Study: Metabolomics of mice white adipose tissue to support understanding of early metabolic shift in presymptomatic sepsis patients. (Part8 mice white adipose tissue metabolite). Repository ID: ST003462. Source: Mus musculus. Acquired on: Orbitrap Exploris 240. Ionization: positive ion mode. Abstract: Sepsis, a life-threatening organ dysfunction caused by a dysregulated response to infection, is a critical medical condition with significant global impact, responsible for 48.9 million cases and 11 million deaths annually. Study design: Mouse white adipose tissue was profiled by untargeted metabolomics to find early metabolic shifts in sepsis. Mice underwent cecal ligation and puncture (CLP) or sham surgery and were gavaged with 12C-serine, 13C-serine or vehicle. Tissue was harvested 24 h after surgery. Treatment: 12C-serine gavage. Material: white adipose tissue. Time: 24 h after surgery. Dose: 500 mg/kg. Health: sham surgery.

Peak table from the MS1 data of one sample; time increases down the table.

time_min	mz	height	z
13.95	271.190	5.6e4	-
13.96	337.272	7.4e4	-
13.96	181.987	6.3e4	-
13.96	595.371	6.2e4	-
13.96	144.102	5.9e4	-
13.96	372.319	5.7e4	-
13.97	177.112	7.3e4	-
13.97	89.964	7.2e4	-
13.97	684.203	6.4e4	-
13.97	744.453	5.6e4	-
13.98	496.421	2.9e5	1
13.98	612.468	7.2e4	-
13.98	608.385	5.3e4	-
13.99	655.262	1.7e5	-
13.99	143.070	8.6e4	-
13.99	467.301	7.5e4	-
13.99	97.101	6.6e4	-
13.99	207.174	6.0e4	-
13.99	502.840	5.9e4	-
13.99	285.206	5.7e4	-
14.00	257.248	6.8e4	-
14.00	423.275	6.5e4	-
14.00	700.427	6.1e4	-
14.01	359.352	7.8e4	-
14.01	804.489	6.4e4	-
14.01	691.351	6.2e4	-
14.01	135.969	5.7e4	-
14.02	623.389	6.8e4	-
14.03	452.394	2.9e5	1
14.03	568.442	8.9e4	-
14.03	573.358	7.7e4	-
14.03	671.236	7.4e4	-
14.03	193.159	6.8e4	-
14.03	309.937	6.0e4	-
14.04	87.084	1.9e5	-
14.04	190.988	7.8e4	-
14.04	347.125	7.3e4	-
14.06	320.316	7.7e4	-
14.06	237.221	7.3e4	-
14.06	587.868	6.6e4	-
